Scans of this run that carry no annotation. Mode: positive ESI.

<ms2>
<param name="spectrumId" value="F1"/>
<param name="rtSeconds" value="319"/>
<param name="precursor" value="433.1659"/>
<mass>123.0217 129.0344 131.0905 159.0796 226.0719 227.0700 233.0790 242.0008 245.0822 253.0665 255.1202 263.0706 277.1030 278.0166 278.1049 279.1193 295.1118 323.1081 341.1198 342.1202 369.1435 387.1497 405.1639 406.1671 413.3062 423.1730 428.1745 431.3258</mass>
<RelativeIntensity>120 151 222 126 170 205 151 103 430 348 245 296 164 138 107 205 197 417 480 298 220 333 1000 103 107 308 241 170</RelativeIntensity>
</ms2>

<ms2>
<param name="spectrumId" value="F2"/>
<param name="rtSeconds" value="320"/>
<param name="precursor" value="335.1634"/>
<mass>81.0716 97.1010 109.0979 127.1125 135.1157 137.1359 160.0659 167.1060 173.1491 176.0519 189.1633 197.1922 202.1149 233.0790 253.0914 257.1772 275.1541 279.2369 285.1167 291.1904 296.1359 299.2610 301.8492 316.2598 318.2704 333.0415 333.2069 335.1617</mass>
<RelativeIntensity>275 77 86 70 102 96 89 77 109 61 73 144 64 54 86 73 83 70 102 115 73 105 86 102 86 73 150 1000</RelativeIntensity>
</ms2>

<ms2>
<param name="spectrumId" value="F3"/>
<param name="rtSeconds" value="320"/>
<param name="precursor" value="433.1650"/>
<mass>105.0338 123.0248 124.1250 131.0857 149.0779 159.0804 222.0838 225.0726 237.1089 245.0778 246.0856 255.1211 263.0744 277.0051 279.1180 323.1092 324.1089 341.1208 342.1246 351.1297 369.1375 387.1533 405.1618 406.1757 423.1776 428.1833 431.2720 433.1654</mass>
<RelativeIntensity>180 231 220 265 166 166 153 255 188 474 214 292 164 239 220 683 281 906 308 158 338 552 1000 155 764 268 155 359</RelativeIntensity>
</ms2>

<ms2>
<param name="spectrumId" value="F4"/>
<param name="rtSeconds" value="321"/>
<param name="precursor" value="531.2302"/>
<mass>89.0638 158.1202 196.0720 197.0782 266.0975 292.0829 293.0823 294.1300 301.2171 306.1258 308.1442 309.1495 322.1244 323.1257 340.1353 368.1324 392.1703 396.1202 410.1718 411.1795 461.1862 462.1870 489.1790 490.1942 495.2032 513.2179 529.3317 531.2267</mass>
<RelativeIntensity>100 184 100 90 115 226 100 225 112 87 404 168 112 104 1000 89 138 146 277 136 225 89 163 131 95 120 277 566</RelativeIntensity>
</ms2>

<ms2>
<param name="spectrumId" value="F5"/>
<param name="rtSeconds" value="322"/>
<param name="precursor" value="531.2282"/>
<mass>133.0881 171.1365 197.0718 227.2023 292.0742 293.0833 294.1323 306.1272 308.1432 309.1460 322.1344 340.1341 341.1396 350.1580 351.1522 361.1139 392.1682 396.1294 410.1751 412.1926 443.1770 461.1884 489.1815 495.2020 513.2145 528.3802 529.3447 531.2302</mass>
<RelativeIntensity>115 119 143 133 457 181 290 541 428 195 161 1000 261 296 121 119 250 195 729 264 245 310 159 131 155 131 318 833</RelativeIntensity>
</ms2>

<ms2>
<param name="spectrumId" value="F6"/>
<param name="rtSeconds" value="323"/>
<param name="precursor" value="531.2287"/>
<mass>132.1024 155.0872 177.1136 197.0774 199.0997 236.0963 277.2188 292.0747 296.1416 306.1271 308.1500 340.1351 350.1542 360.1057 373.2848 376.1756 378.1207 392.1707 394.1799 396.1230 410.1878 411.1698 412.1901 443.1751 461.1843 489.1873 513.3469 529.3473</mass>
<RelativeIntensity>159 305 152 314 189 205 166 440 169 493 404 1000 520 209 152 162 212 156 215 199 397 411 324 212 179 172 159 437</RelativeIntensity>
</ms2>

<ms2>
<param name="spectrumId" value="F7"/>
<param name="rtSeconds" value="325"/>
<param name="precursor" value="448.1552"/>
<mass>110.0592 120.0458 121.1017 123.0237 180.1028 183.0577 197.0761 214.0684 241.0646 269.0601 277.0052 295.1120 313.1234 320.1068 321.1081 332.1045 360.1027 361.1008 379.2809 405.1675 419.1831 420.1855 423.1682 426.1393 437.1930 444.1483 445.1729 446.1823</mass>
<RelativeIntensity>534 199 97 1000 145 85 124 142 379 189 89 301 264 357 107 137 952 152 89 132 147 97 95 109 179 219 90 83</RelativeIntensity>
</ms2>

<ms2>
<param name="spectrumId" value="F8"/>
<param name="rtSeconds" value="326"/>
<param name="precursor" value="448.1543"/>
<mass>110.0598 120.0426 123.0249 136.0401 165.0676 185.0767 196.0763 197.0748 212.0605 214.0638 241.0645 269.0592 295.1149 296.1158 313.1205 320.1020 360.0633 360.1048 369.2219 385.1110 387.1401 405.1589 419.1815 423.1808 437.1841 442.1938 444.1501 445.3353</mass>
<RelativeIntensity>586 133 911 259 170 155 204 155 138 278 416 315 360 133 273 283 135 1000 160 145 170 133 409 138 163 177 401 145</RelativeIntensity>
</ms2>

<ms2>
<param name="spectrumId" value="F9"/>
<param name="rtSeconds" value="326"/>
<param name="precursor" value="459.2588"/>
<mass>123.0786 133.1033 136.1168 145.1017 174.1499 217.1680 222.9782 223.1499 223.1717 240.0135 241.7711 255.1929 263.1628 265.1846 280.1970 282.2826 285.1859 299.1897 299.2603 321.2412 405.3206 419.2194 421.3268 440.3018 441.3209 443.3081 444.3576 459.2560</mass>
<RelativeIntensity>28 26 24 28 23 26 26 32 23 29 26 31 26 38 26 86 29 24 24 25 26 43 31 63 36 26 27 1000</RelativeIntensity>
</ms2>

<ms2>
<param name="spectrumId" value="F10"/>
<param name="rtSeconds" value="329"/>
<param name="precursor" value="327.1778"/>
<mass>83.0842 86.0720 91.0536 93.0708 99.0804 105.0725 109.1013 121.0981 131.0884 132.0831 133.0655 141.0046 147.1150 149.1311 161.0950 171.0122 175.0278 195.1778 207.1715 275.2011 278.8633 279.2253 304.9856 309.2640 310.2835 316.1881 325.1626 327.1771</mass>
<RelativeIntensity>30 32 57 44 27 26 27 27 28 38 36 28 27 50 31 59 33 27 48 37 27 30 33 30 37 33 65 1000</RelativeIntensity>
</ms2>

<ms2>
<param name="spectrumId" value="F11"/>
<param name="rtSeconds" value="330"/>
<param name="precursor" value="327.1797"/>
<mass>83.0472 85.0689 95.0840 105.0729 135.1169 147.1200 149.1303 154.9386 159.0135 165.1395 167.0713 206.9867 207.1775 211.1461 213.1611 226.9310 227.1098 231.0665 267.1927 275.2031 280.2685 282.0835 293.2064 307.2396 309.2611 311.2080 316.6814 327.1784</mass>
<RelativeIntensity>48 65 39 102 36 40 33 36 46 37 39 42 39 40 61 48 46 33 33 33 39 64 42 46 53 42 40 1000</RelativeIntensity>
</ms2>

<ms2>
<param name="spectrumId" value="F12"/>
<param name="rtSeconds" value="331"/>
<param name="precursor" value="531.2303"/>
<mass>147.1192 199.0571 209.0821 231.1844 234.0854 249.1102 251.1232 275.1977 277.1093 278.0927 279.1265 290.1760 294.1296 332.1388 333.1560 335.2226 362.1235 376.1726 394.0992 394.1782 401.1667 454.2694 467.2627 485.2224 489.1680 513.2155 529.3320 531.2254</mass>
<RelativeIntensity>99 78 84 71 133 233 75 96 117 78 160 76 188 81 91 109 144 266 71 1000 79 83 76 241 107 165 167 375</RelativeIntensity>
</ms2>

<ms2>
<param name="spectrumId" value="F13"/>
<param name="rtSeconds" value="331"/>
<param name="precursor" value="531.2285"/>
<mass>123.0260 133.0849 227.1996 233.0738 236.0976 251.1191 277.1000 278.1008 291.0826 294.1278 348.1670 349.1803 362.1190 376.1754 377.1741 378.1851 379.1255 380.1398 394.1797 395.1851 396.1970 489.1910 513.2198 514.2233 528.3645 529.2500 529.3319 531.2288</mass>
<RelativeIntensity>73 64 63 73 109 87 225 97 63 119 82 63 126 110 76 110 63 160 1000 322 80 239 518 63 63 68 213 649</RelativeIntensity>
</ms2>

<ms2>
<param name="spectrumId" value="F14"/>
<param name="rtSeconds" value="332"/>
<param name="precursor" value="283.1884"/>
<mass>83.0862 85.0664 95.0865 112.1220 139.0612 144.0628 186.1414 195.1132 198.0976 208.1793 211.1212 223.1658 223.2076 224.2260 232.9544 234.1524 247.2411 266.2124 281.1415 283.1906</mass>
<RelativeIntensity>105 82 108 111 94 71 97 51 57 62 97 111 68 94 71 94 68 74 111 1000</RelativeIntensity>
</ms2>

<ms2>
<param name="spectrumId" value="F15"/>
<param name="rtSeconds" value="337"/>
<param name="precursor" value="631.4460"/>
<mass>89.0596 133.0861 177.1122 199.1696 200.1726 201.1774 221.1380 613.4168 614.4180 615.4188 631.4465</mass>
<RelativeIntensity>49 55 20 1000 121 16 12 147 47 16 235</RelativeIntensity>
</ms2>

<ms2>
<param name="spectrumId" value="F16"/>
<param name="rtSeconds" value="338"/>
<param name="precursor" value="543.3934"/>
<mass>89.0598 133.0863 177.1121 199.1695 200.1729 331.2477 525.3627 526.3642 527.3702 543.3942</mass>
<RelativeIntensity>35 38 17 1000 116 11 154 46 11 66</RelativeIntensity>
</ms2>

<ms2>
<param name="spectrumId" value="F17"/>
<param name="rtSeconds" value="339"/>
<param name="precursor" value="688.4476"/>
<mass>89.0603 108.0888 133.0852 159.1258 171.1449 173.0797 177.1164 183.0819 197.1576 199.1705 200.1713 227.1955 243.1611 243.1946 250.1683 257.1771 300.2939 307.1918 325.2730 349.1957 494.3061 513.2929 669.4792 671.4261 685.3630 685.4526 686.5065 688.4426</mass>
<RelativeIntensity>66 25 41 23 22 22 72 22 24 1000 91 24 27 21 25 21 23 22 39 46 22 21 23 67 21 25 24 505</RelativeIntensity>
</ms2>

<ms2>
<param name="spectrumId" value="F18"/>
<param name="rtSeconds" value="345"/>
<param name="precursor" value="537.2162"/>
<mass>102.0679 183.0710 196.0900 199.1606 224.1732 277.2177 342.0862 349.2602 357.2300 390.1713 402.1131 403.1093 407.1140 407.2345 408.1241 409.1184 417.2206 418.1821 422.1416 449.1737 477.3539 492.2296 494.1618 495.1661 523.3602 534.3758 535.3257 537.2170</mass>
<RelativeIntensity>54 26 26 43 28 43 26 27 24 26 154 53 43 31 43 31 34 43 26 32 33 24 1000 287 27 46 54 964</RelativeIntensity>
</ms2>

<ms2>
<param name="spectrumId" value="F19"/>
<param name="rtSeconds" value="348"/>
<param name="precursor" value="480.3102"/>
<mass>83.0863 110.0609 133.1030 145.0994 147.1139 159.1204 179.1051 183.1178 197.1289 199.1457 209.1264 213.1608 241.1555 243.1360 244.1432 295.2079 310.3073 325.2527 326.2585 327.2108 335.2371 353.2487 371.2536 390.0863 449.1686 464.3014 478.3204 480.3104</mass>
<RelativeIntensity>71 89 278 74 139 94 87 97 76 87 118 173 87 81 76 66 95 383 286 69 118 170 365 74 78 71 92 1000</RelativeIntensity>
</ms2>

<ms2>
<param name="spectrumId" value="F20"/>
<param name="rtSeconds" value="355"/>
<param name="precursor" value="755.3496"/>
<mass>133.0997 145.0992 187.1472 197.1334 213.1867 229.0570 253.1957 255.1755 298.2391 313.2160 330.2807 385.1815 399.2633 439.2364 513.2789 575.2828 633.3276 635.2953 637.3140 693.3516 695.3217 696.3116 751.3820 751.4848 752.3954 753.3721 753.4990 755.3446</mass>
<RelativeIntensity>83 55 56 42 42 45 397 44 62 133 47 87 46 61 53 97 41 81 46 54 291 109 69 43 180 223 173 1000</RelativeIntensity>
</ms2>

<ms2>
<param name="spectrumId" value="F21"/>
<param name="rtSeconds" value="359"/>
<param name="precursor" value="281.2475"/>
<mass>81.0688 83.0878 97.1003 98.1068 111.0763 112.0872 117.0658 125.1328 133.0944 135.1210 137.1009 137.1339 137.9608 153.0204 157.1232 165.1233 177.1492 186.1568 197.1553 203.1750 244.7425 245.2203 252.2673 254.2880 263.1948 263.2447 264.2577 265.9317</mass>
<RelativeIntensity>983 558 344 836 361 623 394 754 410 426 672 426 410 574 606 639 312 426 639 541 492 639 377 394 672 558 1000 361</RelativeIntensity>
</ms2>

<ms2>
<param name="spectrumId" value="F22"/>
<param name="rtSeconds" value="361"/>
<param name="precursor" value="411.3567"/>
<mass>83.0841 84.0812 123.0616 130.0845 147.0871 147.1139 155.0584 159.1176 161.0560 177.0847 193.1221 215.1021 223.1679 227.2013 233.1540 249.1014 266.2881 269.1919 273.2145 291.1808 294.2841 313.2614 348.3146 349.3122 356.1088 375.3023 392.3170 411.3563</mass>
<RelativeIntensity>56 318 51 214 44 97 49 43 43 51 43 43 62 110 57 47 67 43 43 43 43 56 56 56 85 47 57 1000</RelativeIntensity>
</ms2>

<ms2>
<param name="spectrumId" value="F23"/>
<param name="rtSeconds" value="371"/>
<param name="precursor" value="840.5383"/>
<mass>89.0604 133.0860 177.1124 227.2003 228.2045 229.2069 639.3587 836.5835 837.5056 837.5908 838.0045 838.5005 840.5384</mass>
<RelativeIntensity>26 29 15 118 92 25 22 64 44 37 51 18 1000</RelativeIntensity>
</ms2>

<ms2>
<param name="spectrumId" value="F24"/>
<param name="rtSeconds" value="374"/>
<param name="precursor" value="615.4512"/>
<mass>89.0597 133.0862 177.1128 227.2011 228.2042 229.2073 597.4210 598.4244 615.4509</mass>
<RelativeIntensity>43 50 20 1000 148 14 116 37 120</RelativeIntensity>
</ms2>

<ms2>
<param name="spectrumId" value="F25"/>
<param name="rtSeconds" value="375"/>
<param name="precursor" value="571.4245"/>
<mass>89.0596 133.0857 177.1124 227.2010 228.2045 229.2076 359.2796 553.3957 554.3979 555.4008 571.4247</mass>
<RelativeIntensity>34 43 22 1000 154 16 11 194 58 12 120</RelativeIntensity>
</ms2>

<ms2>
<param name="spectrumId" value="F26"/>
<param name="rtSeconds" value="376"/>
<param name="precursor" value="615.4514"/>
<mass>89.0598 133.0858 177.1127 227.2010 228.2044 229.2067 597.4214 598.4249 615.4513</mass>
<RelativeIntensity>43 45 17 1000 154 15 110 39 125</RelativeIntensity>
</ms2>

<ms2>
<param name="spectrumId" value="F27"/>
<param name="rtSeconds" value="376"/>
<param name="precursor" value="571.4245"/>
<mass>89.0599 133.0859 177.1120 227.2009 228.2042 229.2072 553.3950 554.3982 571.4252</mass>
<RelativeIntensity>36 42 16 1000 152 15 140 45 92</RelativeIntensity>
</ms2>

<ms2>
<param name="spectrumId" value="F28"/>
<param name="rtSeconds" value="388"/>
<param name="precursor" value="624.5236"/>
<mass>243.9413 245.9370 246.9231 247.9329 248.9166 269.9366 274.9315 287.9491 289.9442 290.9269 291.9397 323.2557 324.2590 325.2654 329.9585 331.9546 351.9579 393.9694 413.9758 455.9882 475.9934 477.9925 540.0063 558.0119 622.0292</mass>
<RelativeIntensity>14 25 14 21 10 15 10 14 21 10 13 1000 166 28 13 22 12 19 19 28 26 35 51 28 800</RelativeIntensity>
</ms2>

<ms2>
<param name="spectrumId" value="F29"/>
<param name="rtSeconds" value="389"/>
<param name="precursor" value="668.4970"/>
<mass>89.0603 123.1173 133.0867 139.1124 165.1624 188.1063 199.1678 200.1733 215.1304 227.2078 231.1775 247.2098 309.2822 323.2567 325.2735 326.2805 327.2887 366.3020 609.3262 635.4828 648.4363 649.4449 665.4254 665.9245 666.4452 666.4795 666.9448 668.4911</mass>
<RelativeIntensity>152 87 353 79 73 83 86 80 73 125 69 82 69 162 1000 258 83 80 90 86 69 109 110 146 214 182 81 390</RelativeIntensity>
</ms2>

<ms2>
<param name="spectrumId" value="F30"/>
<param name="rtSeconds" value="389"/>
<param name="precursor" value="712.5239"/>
<mass>87.0428 89.0602 105.0712 124.0813 133.0849 134.0952 177.1138 199.1719 221.1342 227.1975 291.2344 309.2787 323.2560 325.2730 326.2758 355.2279 409.2604 413.3730 531.3367 677.4465 695.5071 696.4891 709.3438 709.4056 709.9700 710.4526 710.5217 712.5204</mass>
<RelativeIntensity>93 204 84 73 195 65 185 64 74 62 81 125 75 1000 227 57 75 105 60 65 71 59 85 92 75 111 61 623</RelativeIntensity>
</ms2>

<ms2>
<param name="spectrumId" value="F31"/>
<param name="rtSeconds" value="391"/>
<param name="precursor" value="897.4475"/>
<mass>89.0593 119.0925 145.1046 197.1344 199.1478 199.1651 537.3218 595.3565 596.3779 597.3386 657.3574 658.3608 715.4121 717.3873 776.4260 777.4016 778.3987 835.4426 837.4169 839.4222 893.4408 893.4788 893.5756 894.4491 894.5832 895.4680 895.5950 897.4513</mass>
<RelativeIntensity>39 33 50 39 36 39 47 60 37 68 83 36 43 64 45 123 35 68 127 37 44 62 119 62 113 333 82 1000</RelativeIntensity>
</ms2>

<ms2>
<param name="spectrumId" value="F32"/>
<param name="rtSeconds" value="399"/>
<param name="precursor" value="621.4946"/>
<mass>245.9385 247.9330 321.2401 322.2442 323.2447 331.9532 413.9799 455.9865 477.9909 540.0065 558.0165</mass>
<RelativeIntensity>12 14 1000 182 22 13 10 12 15 26 18</RelativeIntensity>
</ms2>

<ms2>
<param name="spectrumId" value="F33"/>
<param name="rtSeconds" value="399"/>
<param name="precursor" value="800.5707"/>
<mass>89.0584 133.0853 177.1095 183.1391 199.1360 227.2021 235.1236 245.2247 263.2410 299.2557 307.2636 308.2652 309.2780 325.2712 326.2739 501.3195 503.3396 505.2954 505.3484 506.3389 621.3811 635.0863 784.5515 796.5549 797.4317 797.5328 797.8401 800.5686</mass>
<RelativeIntensity>325 201 143 136 125 125 71 74 82 74 571 108 84 751 91 74 68 88 162 79 77 72 81 66 104 140 77 1000</RelativeIntensity>
</ms2>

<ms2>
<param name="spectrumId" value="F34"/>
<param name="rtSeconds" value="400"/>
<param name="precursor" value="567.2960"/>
<mass>89.0589 133.0848 143.1067 144.1112 167.1093 171.1388 172.1426 189.1644 199.1328 227.1996 255.2303 283.2636 434.2359 447.3106 449.2798 464.2896 479.2462 480.2549 507.3197 508.2744 508.3267 509.2871 510.2863 549.3154 565.2856 565.3287 565.3671 567.2943</mass>
<RelativeIntensity>173 66 394 51 39 373 41 37 40 67 56 52 45 50 63 46 85 44 39 98 41 48 50 46 105 83 97 1000</RelativeIntensity>
</ms2>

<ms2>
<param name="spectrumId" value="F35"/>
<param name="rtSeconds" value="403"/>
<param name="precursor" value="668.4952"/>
<mass>89.0566 121.0988 133.0842 171.1390 177.1123 183.1365 199.1341 227.1984 247.2032 255.2336 283.2607 307.2635 308.2634 325.2740 326.2745 367.2636 427.2824 428.2810 487.3077 547.3198 605.3688 607.3504 608.3588 633.4647 635.4646 665.3892 666.3857 668.4988</mass>
<RelativeIntensity>213 103 232 73 174 97 146 408 116 146 110 592 87 1000 224 106 99 68 233 165 143 490 148 113 69 312 212 728</RelativeIntensity>
</ms2>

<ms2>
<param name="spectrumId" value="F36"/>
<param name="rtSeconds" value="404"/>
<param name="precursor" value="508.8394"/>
<mass>81.0712 85.0998 89.0605 95.0836 109.1012 123.1194 124.0768 131.0711 133.0862 177.1105 193.1213 211.2092 221.1402 227.2032 239.1541 247.2072 251.1962 255.2320 256.2369 377.2240 387.2495 473.3611 491.3726 498.3540 500.3240 500.8372 506.3555 507.2876</mass>
<RelativeIntensity>20 40 117 24 25 19 19 26 97 88 20 35 21 33 19 21 27 1000 167 26 31 19 33 35 44 22 22 96</RelativeIntensity>
</ms2>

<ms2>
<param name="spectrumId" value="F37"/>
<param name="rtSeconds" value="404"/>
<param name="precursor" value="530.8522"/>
<mass>80.0561 81.0695 85.1010 87.0445 89.0590 115.0715 131.0674 133.0862 175.0977 177.1104 192.1833 221.1406 231.2105 255.2328 256.2351 257.2433 265.1646 315.2144 315.7165 333.1852 337.2252 359.7443 377.2171 417.2392 520.3522 522.3395 522.8398 529.3331</mass>
<RelativeIntensity>17 20 28 42 116 18 26 156 20 54 20 33 21 1000 220 17 19 21 17 45 44 17 47 20 22 133 47 83</RelativeIntensity>
</ms2>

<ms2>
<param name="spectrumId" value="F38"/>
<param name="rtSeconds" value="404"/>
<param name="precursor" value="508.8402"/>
<mass>81.0701 87.0426 89.0590 95.0852 109.1020 131.0712 133.0844 166.0902 177.1103 188.1065 211.2045 227.2032 232.1324 239.1644 253.2187 254.1435 255.2321 256.1997 256.2345 257.2393 315.2200 491.3754 497.8449 498.3532 500.3275 500.8289 507.2932 508.8369</mass>
<RelativeIntensity>14 14 65 17 15 18 77 29 66 24 52 22 20 14 16 27 1000 14 137 25 22 14 49 31 30 23 46 39</RelativeIntensity>
</ms2>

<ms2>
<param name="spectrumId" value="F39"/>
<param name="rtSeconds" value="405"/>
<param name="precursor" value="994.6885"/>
<mass>89.0596 133.0849 145.1003 155.0850 177.1094 188.1054 221.1323 255.2326 256.2366 257.2421 299.2578 331.1758 387.3064 433.3300 695.3790 696.3813 815.4003 875.4354 936.4654 977.6711 990.5316 991.4410 991.5282 991.5683 992.5787 992.6339 992.6880 994.6901</mass>
<RelativeIntensity>146 77 17 21 32 15 19 1000 145 16 20 16 27 25 18 18 16 18 24 22 18 16 16 21 27 16 21 498</RelativeIntensity>
</ms2>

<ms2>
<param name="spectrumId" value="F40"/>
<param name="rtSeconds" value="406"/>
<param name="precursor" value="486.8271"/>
<mass>85.1032 89.0599 109.1009 121.0894 123.1167 133.0851 134.0904 166.0903 177.1127 177.1638 188.0982 210.1171 211.2083 212.2094 255.2320 256.2351 257.2381 265.1591 293.2018 333.1890 337.2279 373.2116 413.2896 475.8390 478.3082 478.8219 485.3067 486.8203</mass>
<RelativeIntensity>15 89 24 12 27 115 16 18 63 15 28 33 58 22 1000 147 14 14 13 12 12 13 13 11 34 22 46 24</RelativeIntensity>
</ms2>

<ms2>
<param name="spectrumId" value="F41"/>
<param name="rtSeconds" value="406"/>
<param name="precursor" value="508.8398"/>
<mass>81.0710 89.0604 102.0677 109.1028 117.0536 133.0863 134.0900 142.0287 166.0856 177.1129 211.2050 221.1399 227.2020 228.2041 232.1296 255.2319 256.2345 257.2351 293.2096 337.2301 395.2420 491.3763 497.8467 500.3259 500.8241 506.3631 507.2908 508.8383</mass>
<RelativeIntensity>18 104 20 19 53 70 17 16 15 44 41 31 444 53 38 1000 186 15 18 20 16 17 23 35 25 16 30 31</RelativeIntensity>
</ms2>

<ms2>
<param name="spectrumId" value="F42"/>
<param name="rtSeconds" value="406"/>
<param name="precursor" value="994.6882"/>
<mass>87.0446 89.0585 103.0371 117.0914 131.0732 133.0852 134.0903 169.1009 175.0985 177.1105 209.1275 211.1462 213.1596 221.1327 255.2312 256.2352 434.3148 695.3840 815.4196 912.5990 935.4577 982.6185 990.5338 990.6353 990.6965 991.6329 992.6093 994.6882</mass>
<RelativeIntensity>14 70 14 24 44 73 14 15 15 22 14 23 23 21 1000 149 18 16 17 16 16 15 23 18 26 17 15 374</RelativeIntensity>
</ms2>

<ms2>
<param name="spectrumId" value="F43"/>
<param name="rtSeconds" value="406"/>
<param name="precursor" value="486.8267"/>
<mass>81.0700 85.1010 89.0589 95.0850 107.0684 109.0997 133.0860 149.1310 165.1678 166.0886 177.1112 188.1022 211.2046 217.1063 221.1412 232.1212 239.1492 254.1467 255.1846 255.2325 256.2345 257.2411 353.2615 475.8269 476.3323 478.3157 484.3541 485.2702</mass>
<RelativeIntensity>16 20 104 28 15 31 82 15 13 22 38 13 42 16 19 23 14 15 14 1000 185 41 16 22 15 31 15 67</RelativeIntensity>
</ms2>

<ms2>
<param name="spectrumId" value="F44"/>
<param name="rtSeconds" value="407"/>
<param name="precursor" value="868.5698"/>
<mass>133.0851 177.1136 255.2330 256.2355 257.2395 639.3592 864.6203 865.6144 868.5698</mass>
<RelativeIntensity>17 12 108 102 32 20 71 38 1000</RelativeIntensity>
</ms2>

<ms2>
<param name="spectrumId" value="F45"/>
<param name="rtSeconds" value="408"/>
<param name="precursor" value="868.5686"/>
<mass>89.0587 133.0847 255.2323 256.2360 257.2389 639.3544 864.6205 865.6172 866.6159 868.5695</mass>
<RelativeIntensity>12 17 121 91 39 16 83 32 14 1000</RelativeIntensity>
</ms2>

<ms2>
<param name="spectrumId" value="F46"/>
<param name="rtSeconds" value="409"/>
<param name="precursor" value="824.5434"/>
<mass>133.0849 255.2328 256.2350 257.2369 595.3296 596.3336 820.5919 821.5953 824.5432</mass>
<RelativeIntensity>15 104 76 33 27 13 66 27 1000</RelativeIntensity>
</ms2>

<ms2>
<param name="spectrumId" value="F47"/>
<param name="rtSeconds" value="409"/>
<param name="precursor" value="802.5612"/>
<mass>89.0590 133.0859 177.1123 221.1383 255.2324 256.2355 257.2396 265.1647 299.2575 309.1890 387.3097 802.5659</mass>
<RelativeIntensity>66 81 44 12 1000 162 21 14 11 11 29 83</RelativeIntensity>
</ms2>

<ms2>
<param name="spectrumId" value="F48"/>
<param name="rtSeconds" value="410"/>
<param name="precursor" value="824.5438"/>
<mass>255.2335 256.2359 257.2379 595.3318 803.5638 820.5920 821.5940 824.5434</mass>
<RelativeIntensity>66 86 39 26 12 58 32 1000</RelativeIntensity>
</ms2>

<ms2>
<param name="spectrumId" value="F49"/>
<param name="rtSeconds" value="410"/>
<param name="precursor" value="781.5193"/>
<mass>551.3043 779.5137 781.5205</mass>
<RelativeIntensity>12 1000 106</RelativeIntensity>
</ms2>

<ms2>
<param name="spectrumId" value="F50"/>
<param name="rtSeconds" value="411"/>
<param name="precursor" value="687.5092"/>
<mass>89.0599 133.0862 177.1115 255.2325 256.2356 257.2379 669.4794 670.4823 687.5098</mass>
<RelativeIntensity>48 44 17 1000 167 18 83 25 163</RelativeIntensity>
</ms2>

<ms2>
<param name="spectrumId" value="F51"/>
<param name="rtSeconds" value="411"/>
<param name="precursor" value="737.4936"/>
<mass>507.2770 735.4870 737.4932</mass>
<RelativeIntensity>12 1000 105</RelativeIntensity>
</ms2>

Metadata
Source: Homo sapiens
Mass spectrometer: maXis
Study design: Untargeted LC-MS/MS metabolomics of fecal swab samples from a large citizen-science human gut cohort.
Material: feces
Extract: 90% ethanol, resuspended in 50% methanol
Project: AmericanGut3K dataset
